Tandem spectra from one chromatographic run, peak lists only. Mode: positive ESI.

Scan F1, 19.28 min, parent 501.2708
ms2 = {501.271: 100, 499.259: 22, 485.310: 11, 485.277: 4, 465.240: 3, 461.258: 5, 457.220: 5, 456.347: 5, 455.232: 4, 334.248: 4, 326.300: 5, 289.189: 6, 286.047: 5, 265.066: 6, 251.141: 4, 242.134: 4, 235.044: 3, 232.983: 4, 227.014: 4, 206.041: 9, 203.090: 5, 197.152: 4, 189.095: 4, 179.137: 4, 157.154: 5, 142.080: 4, 132.990: 4, 119.086: 4}

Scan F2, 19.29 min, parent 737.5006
ms2 = {737.500: 100, 735.496: 19, 733.544: 4, 731.560: 4, 534.268: 4, 533.246: 8, 499.241: 5, 451.291: 5, 448.233: 5, 439.308: 4, 418.262: 4, 335.223: 4, 331.220: 4, 331.150: 7, 313.192: 4, 290.149: 5, 275.056: 5, 269.130: 5, 257.119: 5, 241.077: 4, 223.087: 5, 197.085: 6, 175.135: 5, 169.093: 5, 168.103: 4, 153.102: 7, 104.069: 4, 101.057: 6}

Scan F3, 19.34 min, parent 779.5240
ms2 = {779.525: 100, 762.538: 9, 761.558: 6, 760.564: 23, 759.565: 34, 528.258: 6, 507.236: 8, 479.221: 6, 328.090: 6, 274.989: 16, 272.995: 13, 271.991: 14, 270.991: 20, 270.013: 5, 268.974: 16, 258.974: 8, 257.978: 8, 256.977: 41, 255.961: 10, 254.963: 15, 253.982: 6, 252.981: 8, 240.964: 13, 239.967: 13, 238.966: 37, 231.053: 6, 197.079: 8, 161.094: 6}

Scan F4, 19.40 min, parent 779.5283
ms2 = {779.521: 100, 777.823: 5, 777.512: 5, 762.542: 9, 761.559: 5, 760.573: 19, 759.555: 16, 510.252: 7, 509.287: 6, 492.245: 5, 356.073: 5, 315.145: 5, 285.007: 7, 274.991: 9, 272.989: 5, 270.991: 15, 268.975: 12, 257.969: 10, 256.977: 28, 254.959: 21, 253.984: 8, 252.984: 11, 245.147: 5, 240.962: 5, 239.966: 5, 238.969: 17, 223.062: 8, 197.081: 5}

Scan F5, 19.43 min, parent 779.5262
ms2 = {779.522: 100, 777.507: 10, 763.571: 5, 762.582: 8, 761.553: 10, 760.574: 16, 759.561: 31, 510.234: 6, 509.268: 9, 507.243: 10, 501.268: 5, 483.797: 5, 291.002: 6, 289.005: 6, 275.990: 5, 274.991: 16, 272.986: 6, 270.991: 33, 268.977: 14, 257.975: 10, 256.976: 30, 254.964: 14, 252.984: 12, 240.962: 10, 239.962: 14, 238.964: 22, 197.074: 16, 177.103: 6}

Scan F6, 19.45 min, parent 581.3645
ms2 = {581.365: 100, 578.328: 8, 564.343: 6, 541.261: 7, 538.292: 6, 533.371: 5, 523.260: 14, 476.155: 8, 460.277: 6, 386.294: 6, 378.783: 5, 363.152: 5, 315.156: 6, 310.242: 5, 309.076: 5, 301.111: 6, 273.272: 5, 257.227: 6, 245.072: 7, 233.115: 5, 231.090: 5, 211.051: 8, 192.002: 9, 183.169: 6, 157.062: 6, 151.068: 11, 140.107: 5, 109.074: 9}

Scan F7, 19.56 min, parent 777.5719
ms2 = {777.568: 15, 775.086: 14, 761.574: 36, 760.567: 46, 759.559: 90, 509.258: 20, 508.225: 14, 507.244: 34, 491.232: 17, 359.032: 14, 357.063: 15, 355.070: 17, 299.057: 17, 274.992: 36, 271.991: 27, 271.244: 14, 270.990: 73, 268.976: 45, 257.977: 19, 256.976: 100, 255.957: 15, 254.964: 60, 252.975: 17, 240.961: 15, 239.962: 14, 238.966: 80, 237.106: 14, 197.080: 51}

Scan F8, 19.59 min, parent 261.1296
ms2 = {261.128: 100, 259.123: 6, 242.158: 6, 242.110: 5, 231.055: 7, 216.116: 7, 185.111: 9, 185.045: 7, 184.108: 12, 180.093: 8, 180.060: 6, 174.101: 7, 167.073: 9, 166.055: 6, 163.091: 6, 152.056: 9, 143.088: 5}

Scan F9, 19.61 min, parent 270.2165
ms2 = {270.217: 15, 255.147: 4, 230.143: 4, 227.146: 6, 226.160: 13, 226.143: 13, 225.159: 100, 212.099: 4, 209.110: 4, 207.150: 16, 200.129: 4, 187.090: 4, 181.155: 6, 179.116: 6, 169.105: 8, 169.079: 6, 168.099: 61, 167.175: 6, 167.119: 20, 167.060: 5, 152.103: 6, 140.103: 19, 126.088: 9, 124.105: 4, 124.071: 6, 112.076: 5, 98.059: 7, 95.089: 4}

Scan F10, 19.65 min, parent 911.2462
ms2 = {911.259: 30, 909.727: 24, 909.631: 9, 907.691: 10, 894.215: 9, 892.596: 11, 879.516: 9, 872.760: 8, 627.484: 8, 593.523: 13, 577.510: 10, 556.001: 27, 555.005: 18, 554.010: 100, 523.264: 10, 387.039: 9, 357.067: 13, 355.068: 11, 291.197: 9, 244.118: 8, 239.095: 11, 234.180: 8, 174.157: 8, 167.083: 10, 148.069: 9, 117.091: 10, 103.071: 11, 102.088: 8}

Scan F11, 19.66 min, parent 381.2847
ms2 = {381.281: 100, 366.413: 5, 337.236: 18, 336.221: 44, 308.253: 7, 308.228: 9, 307.167: 6, 306.220: 5, 295.241: 7, 292.172: 17, 291.170: 66, 279.168: 19, 263.135: 14, 236.126: 27, 235.115: 19, 234.110: 44, 233.160: 7, 214.090: 6, 206.113: 12, 205.127: 7, 193.072: 6, 180.098: 22, 161.093: 6, 160.067: 6, 135.053: 5, 126.089: 26, 112.073: 25, 111.113: 7}

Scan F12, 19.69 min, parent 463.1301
ms2 = {461.277: 12, 437.297: 7, 405.280: 8, 389.274: 10, 337.170: 7, 320.195: 7, 301.061: 8, 300.057: 14, 299.060: 92, 285.006: 15, 283.051: 10, 282.050: 22, 281.050: 44, 258.196: 8, 252.155: 6, 249.150: 6, 227.037: 15, 227.018: 10, 226.053: 10, 225.042: 100, 224.063: 14, 223.063: 40, 211.021: 6, 208.032: 17, 207.030: 55, 167.054: 11, 162.138: 7, 112.074: 7}

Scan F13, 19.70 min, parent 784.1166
ms2 = {784.117: 100, 782.543: 15, 781.545: 30, 780.538: 11, 555.238: 4, 554.027: 6, 551.500: 3, 523.269: 4, 501.277: 4, 477.264: 3, 445.268: 4, 329.206: 3, 302.707: 4, 286.166: 11, 276.117: 3, 257.983: 7, 229.108: 8, 220.994: 4, 202.930: 4, 192.105: 4, 175.128: 4, 147.101: 3, 141.062: 4, 125.095: 5, 121.077: 3, 117.090: 3, 111.065: 3, 111.036: 4}

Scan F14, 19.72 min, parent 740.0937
ms2 = {740.097: 100, 737.447: 5, 699.003: 3, 501.264: 5, 380.248: 4, 335.218: 4, 295.254: 3, 295.192: 3, 285.146: 4, 261.138: 3, 243.133: 6, 242.133: 21, 233.151: 3, 231.109: 3, 202.077: 6, 198.080: 3, 197.079: 14, 187.146: 4, 185.077: 13, 170.082: 4, 163.151: 4, 141.047: 5, 125.058: 8, 117.096: 5, 115.073: 4, 109.096: 6, 99.080: 3, 95.084: 3}

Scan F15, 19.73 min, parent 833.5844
ms2 = {818.551: 13, 797.533: 12, 679.473: 24, 593.342: 15, 585.282: 26, 584.281: 37, 583.282: 100, 581.253: 13, 566.265: 25, 565.268: 36, 517.273: 12, 501.288: 23, 468.299: 11, 438.271: 12, 409.260: 13, 346.970: 17, 344.978: 24, 331.997: 15, 330.996: 50, 330.963: 19, 329.980: 12, 329.328: 12, 328.983: 74, 313.983: 23, 312.988: 37, 233.172: 18, 174.158: 12, 97.099: 11}

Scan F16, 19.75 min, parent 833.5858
ms2 = {833.584: 82, 831.544: 46, 830.595: 57, 819.566: 46, 819.526: 34, 818.553: 42, 817.565: 51, 795.515: 41, 621.409: 42, 593.329: 38, 585.283: 36, 584.292: 63, 583.279: 100, 582.268: 41, 581.254: 55, 565.280: 58, 538.326: 34, 505.328: 34, 330.989: 36, 313.980: 56, 312.986: 77, 230.132: 37, 195.143: 41, 186.115: 32, 175.130: 54, 173.151: 42, 166.122: 33, 117.092: 34}

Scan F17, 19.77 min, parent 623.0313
ms2 = {623.034: 100, 602.016: 5, 558.020: 41, 541.014: 17, 540.006: 99, 478.985: 6, 477.990: 38, 475.993: 22, 457.985: 6, 455.989: 26, 416.957: 4, 415.974: 18, 414.961: 5, 413.976: 20, 411.977: 5, 395.965: 6, 393.970: 22, 373.961: 8, 353.953: 5, 352.944: 5, 351.959: 13, 333.950: 8, 331.951: 17, 329.954: 6, 291.939: 5, 290.927: 7, 289.945: 6, 269.934: 7}

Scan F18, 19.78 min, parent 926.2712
ms2 = {923.766: 12, 447.123: 11, 445.125: 12, 430.091: 21, 429.099: 19, 373.089: 10, 372.100: 12, 371.100: 41, 359.042: 11, 358.066: 13, 357.070: 19, 356.075: 44, 355.070: 100, 342.027: 24, 341.016: 26, 300.061: 14, 299.065: 22, 286.012: 8, 285.017: 10, 281.053: 20, 267.993: 11, 227.031: 7, 225.068: 9, 225.040: 17, 223.061: 26, 221.082: 10, 207.030: 7, 149.049: 8}

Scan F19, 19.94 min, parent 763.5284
ms2 = {763.527: 100, 761.544: 6, 761.491: 6, 760.546: 10, 759.562: 6, 736.840: 6, 668.369: 5, 629.626: 6, 605.219: 5, 597.282: 5, 523.253: 5, 522.235: 6, 519.315: 6, 477.816: 5, 464.516: 7, 419.271: 5, 387.245: 5, 380.762: 8, 315.170: 5, 300.057: 6, 281.049: 5, 273.973: 5, 270.991: 7, 253.116: 5, 242.076: 5, 186.118: 5, 153.098: 5, 101.072: 5}

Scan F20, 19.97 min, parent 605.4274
ms2 = {605.421: 100, 603.414: 10, 602.167: 2, 548.294: 2, 527.241: 2, 491.259: 3, 429.792: 2, 389.206: 2, 379.207: 3, 343.216: 3, 341.202: 2, 334.073: 3, 322.307: 2, 321.233: 2, 306.077: 2, 296.108: 2, 278.212: 2, 277.157: 4, 250.113: 3, 243.166: 2, 229.140: 3, 229.056: 2, 201.166: 2, 181.078: 3, 167.099: 3, 142.098: 3}

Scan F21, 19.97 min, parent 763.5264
ms2 = {763.524: 100, 761.571: 9, 760.583: 5, 760.516: 6, 737.527: 6, 728.361: 5, 697.450: 5, 505.351: 6, 505.305: 4, 491.408: 5, 479.489: 5, 467.377: 5, 447.273: 8, 372.234: 5, 369.229: 5, 299.062: 6, 287.198: 5, 272.106: 5, 257.075: 7, 240.964: 5, 239.099: 5, 229.132: 5, 224.056: 5, 223.067: 9, 188.103: 5, 170.078: 5, 110.111: 5, 101.070: 6}

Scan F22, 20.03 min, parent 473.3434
ms2 = {473.343: 100, 471.332: 17, 432.243: 2, 414.199: 5, 413.199: 2, 396.217: 2, 382.202: 3, 340.162: 3, 331.187: 3, 320.098: 3, 292.187: 4, 229.138: 4, 218.078: 3, 164.996: 3, 147.008: 2, 131.007: 4}

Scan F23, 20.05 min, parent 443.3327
ms2 = {443.334: 100, 441.308: 16, 424.314: 3, 399.253: 5, 397.257: 3, 396.251: 7, 389.204: 3, 382.233: 3, 380.246: 3, 359.040: 3, 340.268: 3, 319.036: 3, 312.177: 10, 298.168: 3, 291.148: 3, 289.056: 4, 266.190: 3, 265.202: 3, 257.094: 3, 251.031: 3, 238.141: 4, 234.974: 4, 231.054: 3, 184.895: 3, 181.082: 4, 163.072: 3, 125.106: 2, 103.006: 2}

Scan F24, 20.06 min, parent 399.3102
ms2 = {399.306: 100, 397.382: 4, 397.225: 5, 397.187: 5, 382.216: 5, 368.254: 5, 357.195: 4, 353.326: 4, 353.204: 4, 339.177: 4, 337.233: 5, 336.220: 10, 306.034: 5, 297.151: 4, 291.162: 10, 289.136: 5, 282.174: 4, 266.077: 6, 237.126: 5, 218.101: 4, 207.124: 4, 206.118: 4, 194.189: 5, 194.083: 5, 167.072: 4, 137.134: 7, 131.003: 5, 110.059: 5}

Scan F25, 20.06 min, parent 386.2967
ms2 = {386.301: 100, 343.219: 22, 343.014: 26, 326.158: 26, 317.199: 21, 309.274: 28, 279.123: 23, 275.125: 20, 262.065: 22, 251.037: 26, 175.149: 25, 169.124: 27, 158.967: 20}

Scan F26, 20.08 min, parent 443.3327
ms2 = {443.336: 100, 423.298: 4, 397.290: 5, 396.255: 10, 363.267: 4, 345.167: 5, 323.349: 4, 313.181: 8, 313.094: 5, 298.165: 7, 295.134: 5, 292.202: 7, 271.201: 6, 241.052: 4, 238.140: 6, 226.139: 5, 218.165: 5, 215.139: 5, 214.132: 5, 206.127: 4, 188.023: 4, 164.990: 4, 158.964: 5, 155.118: 5, 146.997: 4, 125.096: 6, 107.081: 7, 101.063: 4}

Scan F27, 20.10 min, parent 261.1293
ms2 = {261.129: 100, 235.141: 7, 220.095: 5, 204.120: 10, 200.198: 6, 185.114: 6, 174.096: 5, 157.071: 6, 145.960: 5, 128.073: 10, 124.082: 6}

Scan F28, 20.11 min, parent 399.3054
ms2 = {399.303: 100, 397.298: 9, 397.234: 7, 343.216: 5, 336.266: 6, 336.226: 10, 292.175: 4, 291.168: 6, 263.129: 4, 239.233: 4, 229.076: 4, 224.075: 4, 200.109: 5, 197.114: 4, 194.081: 5, 160.111: 5, 147.000: 7, 105.036: 8}

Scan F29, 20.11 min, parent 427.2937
ms2 = {425.282: 18, 425.207: 14, 425.174: 14, 409.280: 19, 383.337: 14, 382.229: 100, 371.365: 11, 369.152: 20, 345.197: 12, 339.195: 11, 338.209: 13, 325.173: 11, 313.023: 11, 311.172: 19, 309.322: 14, 302.303: 12, 298.161: 75, 289.071: 11, 276.173: 18, 275.189: 18, 242.136: 14, 216.051: 12, 211.127: 13, 167.099: 29, 163.073: 16, 163.035: 11, 151.099: 11, 151.047: 11}

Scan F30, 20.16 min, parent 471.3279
ms2 = {471.331: 100, 469.378: 6, 469.306: 7, 401.305: 6, 349.184: 5, 337.161: 5, 307.182: 5, 299.235: 5, 275.157: 9, 251.024: 5, 216.928: 6, 206.893: 13, 188.072: 6, 164.990: 5, 135.109: 7, 103.010: 5}

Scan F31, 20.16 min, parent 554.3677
ms2 = {554.374: 100, 552.447: 4, 551.622: 6, 551.464: 7, 547.030: 3, 451.258: 3, 443.113: 4, 420.886: 7, 356.067: 5, 355.063: 5, 352.894: 9, 348.999: 5, 335.137: 3, 317.138: 3, 303.019: 5, 301.185: 3, 299.275: 4, 299.066: 4, 282.987: 6, 275.147: 4, 226.949: 17, 225.049: 4, 224.065: 3, 223.056: 5, 216.918: 30, 210.106: 5, 190.061: 3, 158.963: 8}

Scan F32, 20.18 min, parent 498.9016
ms2 = {496.815: 7, 496.332: 8, 496.304: 5, 465.347: 7, 460.272: 5, 459.256: 5, 434.256: 7, 433.253: 10, 378.247: 6, 377.148: 5, 370.806: 5, 362.935: 5, 346.968: 5, 334.256: 5, 320.174: 5, 315.196: 6, 251.027: 14, 248.112: 7, 240.232: 5, 227.952: 10, 226.950: 100, 203.029: 6, 176.066: 7, 165.989: 5, 161.016: 11, 158.963: 58, 156.983: 5, 148.981: 6}

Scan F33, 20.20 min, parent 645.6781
ms2 = {645.677: 100, 644.000: 9, 643.531: 13, 643.478: 10, 631.672: 6, 630.906: 8, 596.036: 6, 576.206: 6, 526.857: 7, 517.992: 10, 507.256: 6, 445.277: 7, 440.926: 7, 429.285: 15, 415.279: 6, 410.265: 6, 409.258: 8, 395.273: 7, 391.266: 6, 371.256: 7, 296.230: 7, 291.181: 7, 251.032: 6, 226.944: 9, 225.141: 7, 174.974: 10, 129.103: 8, 124.086: 12}

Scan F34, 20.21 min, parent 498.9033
ms2 = {497.376: 3, 497.339: 4, 497.239: 4, 496.323: 7, 465.326: 4, 457.049: 5, 455.215: 5, 452.270: 13, 451.244: 7, 433.246: 12, 405.805: 3, 394.199: 4, 371.257: 4, 361.042: 4, 303.202: 3, 252.040: 5, 251.033: 5, 237.028: 3, 233.128: 3, 227.956: 4, 226.949: 100, 206.021: 6, 176.062: 5, 161.884: 4, 160.963: 6, 159.967: 8, 158.960: 46, 153.104: 5}

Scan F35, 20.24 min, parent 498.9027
ms2 = {497.321: 6, 497.248: 6, 496.262: 5, 478.325: 6, 451.268: 10, 433.251: 11, 433.211: 6, 432.803: 7, 361.230: 5, 337.235: 6, 329.178: 5, 321.186: 6, 307.182: 6, 294.135: 6, 281.132: 6, 279.028: 6, 249.115: 6, 236.988: 6, 236.168: 6, 227.954: 5, 226.949: 100, 225.121: 6, 216.925: 6, 210.059: 6, 194.009: 7, 162.047: 5, 161.018: 5, 158.960: 82}

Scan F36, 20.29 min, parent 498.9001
ms2 = {496.820: 4, 460.259: 3, 452.258: 4, 451.262: 6, 435.260: 7, 433.255: 12, 330.232: 4, 305.131: 3, 301.167: 4, 234.023: 4, 226.950: 95, 206.038: 5, 159.965: 4, 158.962: 100, 129.068: 4, 123.114: 4}

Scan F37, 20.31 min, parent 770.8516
ms2 = {430.913: 10, 362.923: 16, 294.932: 4, 227.950: 3, 226.949: 100, 158.962: 8}

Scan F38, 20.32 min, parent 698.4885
ms2 = {698.485: 100, 696.205: 3, 695.473: 3, 655.438: 6, 583.408: 3, 507.997: 4, 474.313: 4, 454.281: 3, 426.829: 3, 422.881: 5, 409.269: 3, 371.247: 4, 362.928: 4, 354.208: 3, 313.204: 3, 294.941: 4, 265.167: 3, 256.161: 3, 226.951: 32, 216.917: 3, 214.151: 4, 177.110: 3, 174.153: 4, 173.154: 6, 169.128: 3, 162.049: 4, 124.078: 4, 101.073: 4}

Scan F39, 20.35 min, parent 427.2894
ms2 = {427.292: 58, 425.288: 7, 410.287: 8, 409.277: 28, 383.264: 6, 382.276: 17, 382.230: 42, 381.289: 7, 364.217: 6, 325.214: 6, 325.171: 11, 299.163: 17, 298.163: 100, 280.152: 8, 270.171: 12, 238.137: 8, 213.103: 8, 195.100: 9, 185.116: 8, 184.980: 5, 168.112: 7, 167.105: 19, 166.081: 6, 158.962: 6, 157.117: 5, 135.078: 6, 113.105: 8, 107.085: 8}

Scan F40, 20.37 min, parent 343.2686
ms2 = {343.268: 14, 326.261: 12, 325.257: 48, 300.102: 6, 283.220: 8, 282.218: 30, 280.199: 69, 253.153: 20, 241.153: 11, 237.158: 40, 236.144: 4, 235.144: 27, 224.142: 7, 223.150: 4, 209.124: 21, 196.099: 32, 181.132: 12, 180.101: 6, 178.086: 15, 168.099: 53, 154.084: 11, 150.088: 4, 140.051: 4, 138.085: 6, 136.074: 100, 125.065: 4, 108.046: 6, 100.111: 5}

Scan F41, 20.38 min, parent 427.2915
ms2 = {425.297: 16, 410.275: 17, 409.268: 15, 383.278: 21, 383.242: 16, 382.274: 43, 382.238: 64, 381.285: 84, 368.252: 13, 364.217: 11, 337.221: 17, 336.228: 32, 325.206: 13, 299.168: 16, 298.164: 100, 281.149: 13, 280.147: 25, 279.179: 10, 252.158: 14, 238.139: 10, 226.944: 10, 215.123: 10, 213.108: 25, 195.102: 10, 168.110: 9, 163.078: 11, 140.069: 12, 103.093: 10}

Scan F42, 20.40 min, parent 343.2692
ms2 = {343.267: 11, 326.264: 17, 325.258: 53, 324.328: 11, 298.210: 7, 283.223: 13, 282.214: 33, 281.217: 11, 280.202: 81, 253.151: 21, 241.155: 9, 237.161: 40, 235.140: 35, 210.138: 6, 209.126: 10, 207.118: 10, 197.093: 7, 196.092: 22, 195.150: 13, 181.129: 31, 180.103: 7, 178.088: 12, 168.100: 63, 154.083: 5, 138.091: 7, 137.074: 10, 136.074: 100, 112.078: 6}

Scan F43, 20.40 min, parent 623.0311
ms2 = {623.030: 100, 621.407: 7, 602.032: 8, 601.229: 6, 559.012: 6, 558.016: 20, 557.237: 5, 555.232: 7, 541.011: 17, 540.007: 93, 477.993: 53, 476.994: 5, 475.991: 29, 455.981: 14, 415.970: 11, 413.971: 16, 393.968: 15, 373.954: 6, 354.940: 5, 353.959: 8, 351.962: 9, 331.950: 15, 329.966: 5, 289.952: 7, 253.149: 5, 226.952: 6, 216.924: 12, 204.976: 6}

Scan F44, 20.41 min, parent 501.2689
ms2 = {501.272: 100, 499.252: 29, 483.256: 4, 461.279: 4, 460.270: 3, 458.262: 3, 457.282: 4, 452.276: 3, 437.219: 4, 437.002: 3, 418.988: 3, 403.231: 3, 365.247: 3, 335.268: 4, 251.047: 3, 249.108: 3, 226.949: 3, 221.121: 4, 216.905: 3, 206.044: 12, 205.053: 3, 195.149: 3, 192.126: 3, 188.035: 3, 178.121: 3, 177.068: 3, 164.995: 5, 131.009: 12}

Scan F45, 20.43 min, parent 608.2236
ms2 = {606.471: 11, 605.443: 10, 587.210: 26, 586.212: 21, 585.211: 49, 569.194: 46, 568.202: 25, 567.194: 100, 551.184: 21, 550.196: 22, 549.188: 39, 541.202: 11, 539.249: 13, 539.198: 24, 523.196: 13, 521.195: 22, 495.145: 13, 448.146: 13, 440.161: 10, 438.153: 14, 422.164: 10, 386.126: 14, 385.113: 17, 356.116: 22, 251.025: 11, 213.028: 10, 212.021: 13, 140.067: 10}

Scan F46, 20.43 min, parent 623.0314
ms2 = {623.030: 100, 558.014: 26, 541.010: 9, 540.005: 91, 478.977: 8, 477.989: 36, 475.992: 16, 457.980: 4, 455.983: 19, 415.970: 13, 413.977: 14, 411.983: 4, 393.969: 22, 391.983: 5, 373.964: 4, 353.958: 5, 351.963: 10, 333.950: 7, 331.950: 11, 329.956: 5, 291.939: 4, 269.936: 4}

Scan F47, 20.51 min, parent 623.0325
ms2 = {623.033: 100, 559.014: 4, 558.016: 25, 541.006: 12, 540.005: 75, 478.987: 3, 477.987: 30, 475.991: 20, 457.979: 3, 455.985: 18, 416.975: 3, 415.967: 9, 413.974: 10, 395.966: 3, 393.969: 16, 351.956: 6, 331.950: 7, 329.957: 4, 289.940: 8, 269.932: 3}

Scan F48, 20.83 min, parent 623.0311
ms2 = {623.032: 99, 558.017: 35, 541.010: 13, 540.004: 100, 478.988: 4, 477.990: 37, 475.993: 25, 457.986: 5, 455.986: 19, 415.969: 15, 413.975: 16, 395.963: 4, 393.970: 22, 373.962: 4, 353.953: 5, 351.960: 10, 333.948: 5, 331.951: 10, 329.955: 5, 311.946: 4, 309.949: 4, 291.937: 4, 290.927: 4, 289.941: 7, 287.944: 5, 269.934: 7, 125.989: 4}

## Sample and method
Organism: Pseudoalteromonas sp. with Escherichia coli
Acquired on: maXis
Extract: ethyl acetate
Treatment: co-culture with Escherichia coli
Strain: CO348
Medium: M1 agar
Dataset: Pseudoalteromonas sp. genome mining.
